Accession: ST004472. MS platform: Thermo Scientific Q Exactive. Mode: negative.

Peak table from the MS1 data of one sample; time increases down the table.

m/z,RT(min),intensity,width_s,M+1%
208.986,4.02,2.2e5,26,-
114.895,4.03,1.5e5,27,-
195.139,4.04,1.2e5,10,14
329.152,4.06,8.1e5,12,20
221.154,4.06,1.7e5,15,19
295.609,4.07,3.1e5,19,-
236.105,4.07,2.5e5,12,-
199.170,4.09,4.1e5,18,-
144.035,4.09,1.9e5,28,-
190.007,4.09,1.3e5,23,-
531.299,4.10,1.4e5,18,-
118.001,4.12,2.5e5,39,-
242.122,4.13,1.2e5,8,-
161.009,4.15,6.6e5,25,7
116.004,4.15,3.9e5,40,-
223.996,4.15,6.1e5,14,8
159.030,4.15,3.3e5,19,8
297.147,4.15,1.5e5,8,16
146.032,4.15,1.3e5,26,-
264.008,4.18,2.6e5,24,-
235.181,4.20,1.2e5,11,-
155.108,4.21,3.3e5,12,12
190.014,4.21,2.2e5,19,-
222.010,4.21,1.2e5,21,-
172.040,4.22,2.8e5,15,11
106.041,4.23,2.5e5,10,-
153.092,4.23,1.3e5,10,-
179.035,4.24,4.1e5,11,17
107.050,4.24,1.4e5,15,-
177.040,4.25,3.8e5,12,-
417.231,4.25,1.7e5,10,-
135.045,4.26,4.2e5,44,-
148.040,4.26,3.7e5,19,-
192.049,4.26,1.7e5,7,-
202.090,4.26,2.2e5,7,-
233.002,4.26,1.3e5,12,-
333.091,4.27,2.8e5,8,18
422.162,4.28,8.5e5,5,27
486.124,4.28,5.5e5,8,27
556.276,4.28,4.8e5,7,-
507.272,4.28,4.6e5,7,26
531.272,4.28,1.6e5,8,32
509.288,4.28,1.9e5,8,46
224.007,4.28,1.5e5,20,-
246.991,4.29,1.2e5,20,-
265.075,4.30,8.9e5,7,9
267.090,4.30,5.6e5,8,10
129.092,4.30,5.1e5,7,7
197.973,4.30,2.1e5,10,-
144.970,4.30,1.4e5,13,-
140.976,4.31,4.5e5,13,-
195.976,4.31,4.3e5,12,-
334.252,4.31,2.0e5,4,23
358.296,4.31,1.3e5,4,-
142.973,4.32,4.5e5,11,-
193.979,4.32,3.6e5,10,-
255.052,4.32,2.0e5,4,17
72.943,4.32,9.1e5,16,-
87.972,4.32,2.2e5,7,-
89.969,4.32,1.6e5,8,-
171.102,4.32,1.4e5,7,-
115.076,4.33,9.6e5,5,-
215.014,4.33,2.6e5,12,-
738.506,4.33,1.4e5,5,51
217.011,4.33,1.2e5,7,-
71.013,4.34,6.1e5,21,-
762.507,4.34,2.2e5,5,50
531.123,4.34,2.1e5,4,-
533.120,4.34,2.0e5,4,26
74.940,4.34,1.5e5,21,-
261.033,4.34,1.4e5,4,-
406.424,4.34,6.0e5,2,27
192.066,4.34,1.6e5,14,-
405.902,4.35,9.3e5,1,29
480.117,4.35,2.1e5,4,30
844.565,4.35,2.6e5,7,65
147.066,4.35,2.2e5,20,-
864.530,4.35,1.9e5,5,63
977.274,4.35,1.4e5,4,-
840.530,4.36,9.3e5,5,51
87.045,4.36,4.8e5,118,-
864.574,4.36,3.9e5,5,51
426.184,4.36,2.0e5,4,-
974.273,4.36,1.9e5,4,61
978.268,4.36,1.5e5,4,46
479.124,4.36,1.2e5,3,-
115.076,4.36,7.3e5,6,11
851.316,4.36,5.4e5,18,-
885.294,4.36,3.8e5,6,-
887.291,4.36,2.9e5,23,58
840.575,4.37,6.2e5,6,49
838.559,4.37,1.4e5,2,-
94.925,4.38,6.4e5,8,-
183.066,4.38,3.2e5,25,-
868.605,4.38,1.4e5,5,60
407.441,4.39,2.9e5,2,-
76.970,4.39,1.4e5,5,-
78.918,4.39,5.8e5,3,-
333.110,4.39,1.2e5,5,-
814.515,4.40,1.5e5,7,-
251.037,4.40,1.4e5,5,-
252.941,4.40,1.2e5,4,-
241.030,4.41,3.2e5,14,-
332.915,4.41,1.8e5,12,-
277.122,4.41,1.3e5,5,-
229.057,4.41,2.1e5,12,-
190.970,4.41,1.6e5,9,-
147.032,4.41,1.4e5,9,-
73.029,4.42,9.2e5,3,-
173.004,4.42,6.7e5,13,-
96.969,4.42,3.6e5,7,-
402.137,4.42,4.9e5,18,28
87.045,4.42,4.4e5,6,-
313.099,4.42,3.6e5,6,-
150.056,4.42,2.6e5,11,-
204.043,4.42,1.8e5,9,-
406.908,4.43,7.3e5,5,-
243.046,4.43,2.5e5,9,-
101.669,4.43,1.9e5,12,-
488.168,4.43,1.6e5,14,-
258.921,4.43,1.5e5,11,-
315.096,4.43,1.2e5,6,-
312.908,4.43,3.5e5,12,-
393.277,4.43,2.1e5,7,-
367.243,4.43,1.6e5,7,-
99.008,4.43,1.3e5,4,-
444.139,4.44,9.1e5,19,33
168.066,4.44,7.5e5,12,-
85.999,4.44,7.3e5,6,-
126.905,4.44,6.2e5,7,-
276.977,4.44,4.3e5,13,-
502.155,4.44,4.1e5,13,39
365.245,4.44,3.0e5,8,-
98.967,4.44,2.0e5,12,-
817.576,4.44,1.2e5,5,-
208.934,4.44,3.8e5,8,-
464.126,4.44,2.1e5,12,-
404.150,4.44,2.0e5,7,-
243.027,4.44,1.5e5,10,-
813.341,4.44,1.3e5,7,-
407.438,4.45,6.0e5,3,-
197.031,4.45,1.2e5,13,-
117.019,4.45,4.0e5,2,-
792.530,4.45,3.6e5,10,45
330.918,4.45,3.5e5,13,-
544.201,4.45,2.0e5,9,-
816.573,4.45,1.9e5,9,-
852.319,4.46,2.9e5,20,-
86.024,4.46,2.1e5,151,-
278.974,4.46,1.9e5,11,-
404.133,4.46,1.8e5,16,-
210.931,4.46,1.5e5,9,-
250.981,4.46,1.2e5,6,-
407.425,4.46,5.0e5,5,-
121.040,4.46,4.8e5,7,6
219.175,4.46,3.9e5,97,-
73.029,4.47,8.9e5,4,-
406.914,4.47,4.4e5,2,-
96.969,4.47,3.5e5,11,-
314.905,4.48,1.6e5,11,-
89.024,4.48,5.9e5,3,-
118.030,4.48,2.4e5,10,12
271.041,4.48,1.3e5,7,-
76.970,4.49,2.1e5,12,-
134.047,4.49,2.1e5,2,-
389.140,4.49,1.2e5,7,-
146.024,4.49,8.8e5,8,-
117.019,4.49,4.1e5,2,-
85.029,4.49,1.4e5,37,-
443.146,4.50,8.2e5,20,-
144.045,4.50,5.6e5,43,-
398.104,4.50,1.3e5,15,-
70.946,4.51,5.4e5,2,-
275.981,4.51,1.2e5,7,-
179.038,4.51,7.7e5,59,-
198.954,4.51,2.2e5,15,-
300.968,4.51,1.2e5,12,-
94.980,4.54,8.9e5,14,-
70.946,4.54,7.0e5,2,-
106.041,4.54,2.0e5,2,-
146.024,4.54,6.6e5,3,-
101.024,4.55,3.8e5,57,6
406.915,4.55,2.3e5,3,-
157.123,4.55,5.7e5,106,-
117.019,4.56,4.4e5,21,-
71.013,4.57,4.6e5,5,-
118.030,4.57,1.9e5,28,-
85.999,4.57,7.5e5,6,-
89.024,4.57,6.3e5,35,-
141.017,4.58,5.6e5,60,-
173.004,4.58,4.3e5,7,-
115.076,4.58,5.3e5,4,-
405.916,4.58,3.5e5,4,-
977.274,4.58,1.6e5,16,-
886.296,4.59,2.9e5,14,-
974.273,4.59,2.2e5,13,-
121.040,4.60,3.3e5,5,-
365.178,4.60,1.4e5,15,-
105.989,4.61,1.5e5,12,-
96.969,4.62,2.8e5,2,-
